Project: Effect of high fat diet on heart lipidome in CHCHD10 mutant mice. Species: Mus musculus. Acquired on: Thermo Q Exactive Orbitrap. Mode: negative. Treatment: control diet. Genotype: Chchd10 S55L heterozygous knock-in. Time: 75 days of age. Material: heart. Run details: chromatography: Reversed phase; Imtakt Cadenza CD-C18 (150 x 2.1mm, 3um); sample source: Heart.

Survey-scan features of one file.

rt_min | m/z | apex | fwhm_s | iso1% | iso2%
20.63 | 894.549 | 4.3e4 | 6 | - | -
20.65 | 822.601 | 5.6e5 | 14 | 48 | 19
20.65 | 777.637 | 1.5e5 | 8 | 39 | -
20.65 | 735.475 | 9.2e4 | 9 | 56 | -
20.65 | 932.623 | 8.2e4 | 12 | - | -
20.65 | 787.524 | 7.9e4 | 10 | - | -
20.65 | 1007.700 | 7.9e4 | 8 | 56 | -
20.65 | 1058.698 | 6.6e4 | 6 | - | -
20.65 | 918.589 | 5.5e4 | 40 | - | -
20.65 | 1013.604 | 5.5e4 | 10 | - | -
20.65 | 891.595 | 4.8e4 | 8 | - | -
20.65 | 1078.624 | 4.1e4 | 14 | - | -
20.67 | 770.532 | 1.5e5 | 10 | 48 | -
20.67 | 845.646 | 1.3e5 | 7 | - | -
20.67 | 695.547 | 1.3e5 | 9 | 37 | -
20.67 | 678.561 | 1.2e5 | 10 | - | -
20.67 | 889.673 | 7.2e4 | 6 | - | -
20.67 | 959.642 | 6.8e4 | 10 | - | -
20.67 | 944.601 | 6.2e4 | 15 | - | -
20.67 | 767.579 | 6.1e4 | 9 | - | -
20.67 | 1571.244 | 6.1e4 | 7 | - | -
20.67 | 1451.862 | 5.6e4 | 5 | - | -
20.67 | 1062.641 | 5.2e4 | 8 | - | -
20.67 | 680.585 | 5.1e4 | 6 | - | -
20.67 | 884.736 | 5.0e4 | 10 | - | -
20.67 | 1400.866 | 4.9e4 | 6 | - | -
20.69 | 688.589 | 5.6e5 | 10 | 53 | -
20.69 | 877.629 | 4.6e5 | 16 | - | -
20.69 | 705.579 | 3.4e5 | 8 | 47 | 19
20.69 | 936.669 | 1.7e5 | 10 | 55 | 20
20.69 | 1010.642 | 1.3e5 | 10 | 60 | -
20.69 | 692.341 | 9.7e4 | 8 | - | -
20.69 | 1002.600 | 9.7e4 | 12 | 68 | -
20.69 | 1005.606 | 6.8e4 | 7 | 78 | 67
20.69 | 1009.623 | 6.4e4 | 22 | - | -
20.69 | 1320.117 | 6.2e4 | 7 | - | -
20.69 | 775.585 | 6.1e4 | 6 | - | -
20.71 | 796.548 | 5.4e5 | 12 | 49 | -
20.71 | 993.650 | 5.4e5 | 10 | 59 | -
20.71 | 942.652 | 5.1e5 | 10 | 47 | 19
20.71 | 1383.873 | 4.9e5 | 8 | 77 | 36
20.71 | 902.610 | 3.4e5 | 10 | 54 | -
20.71 | 851.614 | 3.3e5 | 12 | 57 | 26
20.71 | 872.683 | 2.6e5 | 9 | 64 | -
20.71 | 1541.238 | 2.5e5 | 8 | 103 | 56
20.71 | 941.635 | 2.4e5 | 9 | - | -
20.71 | 987.635 | 1.8e5 | 9 | 61 | -
20.71 | 1591.253 | 1.7e5 | 8 | 123 | 92
20.71 | 998.753 | 1.5e5 | 9 | 54 | -
20.71 | 214.422 | 1.5e5 | 9 | - | -
20.71 | 971.654 | 9.6e4 | 6 | 64 | -
20.71 | 859.617 | 8.9e4 | 10 | - | -
20.71 | 1044.608 | 7.7e4 | 7 | - | -
20.71 | 864.533 | 7.2e4 | 7 | - | -
20.71 | 309.171 | 6.9e4 | 30 | - | -
20.71 | 214.672 | 6.7e4 | 8 | - | -
20.71 | 946.618 | 6.4e4 | 13 | - | -
20.71 | 919.600 | 6.1e4 | 8 | 77 | -
20.71 | 1055.622 | 6.0e4 | 7 | - | -
20.71 | 1166.777 | 5.4e4 | 9 | - | -
20.71 | 901.702 | 5.2e4 | 7 | - | -
20.71 | 1545.207 | 5.1e4 | 8 | - | -
20.71 | 802.639 | 4.9e4 | 9 | - | -
20.71 | 859.588 | 4.3e4 | 12 | - | -
20.73 | 819.662 | 1.6e5 | 13 | 57 | 15
20.73 | 909.644 | 1.4e5 | 13 | - | -
20.73 | 790.597 | 7.3e4 | 10 | 72 | -
20.73 | 1557.229 | 5.7e4 | 12 | 63 | -
20.73 | 990.596 | 5.5e4 | 12 | - | -
20.75 | 878.633 | 2.6e5 | 15 | 37 | -
20.75 | 1061.641 | 9.8e4 | 10 | - | -
20.75 | 1001.719 | 6.8e4 | 9 | - | -
20.75 | 898.656 | 6.1e4 | 13 | - | -
20.75 | 970.598 | 5.5e4 | 9 | - | -
20.77 | 870.622 | 2.6e5 | 13 | - | -
20.77 | 930.633 | 1.2e5 | 15 | - | -
20.77 | 872.620 | 9.1e4 | 9 | 56 | -
20.79 | 814.642 | 3.7e5 | 9 | 52 | 20
20.79 | 846.667 | 2.8e5 | 10 | - | -
20.79 | 863.688 | 1.4e5 | 10 | 61 | -
20.79 | 1515.222 | 1.4e5 | 12 | 96 | 78
20.79 | 750.581 | 1.2e5 | 12 | 44 | -
20.81 | 915.629 | 2.9e5 | 22 | - | -
20.81 | 1165.759 | 9.1e4 | 19 | - | -
20.81 | 1565.235 | 7.8e4 | 9 | 115 | -
20.81 | 696.992 | 5.1e4 | 6 | - | -
20.81 | 1544.255 | 4.2e4 | 7 | - | -
20.81 | 714.580 | 4.1e4 | 7 | - | -
20.83 | 207.918 | 1.3e5 | 11 | - | -
20.83 | 983.614 | 9.8e4 | 16 | - | -
20.83 | 208.169 | 6.5e4 | 11 | - | -
20.83 | 832.303 | 6.4e4 | 5 | - | -
20.83 | 746.513 | 4.8e4 | 6 | - | -
20.83 | 297.244 | 4.4e4 | 53 | - | -
20.83 | 407.281 | 4.4e4 | 9 | - | -
20.85 | 961.619 | 1.8e5 | 12 | 53 | 24
20.85 | 883.629 | 1.7e5 | 13 | - | -
20.85 | 784.586 | 1.7e5 | 23 | 43 | -
20.85 | 972.740 | 1.5e5 | 12 | 53 | -
20.85 | 883.692 | 1.1e5 | 10 | 46 | -
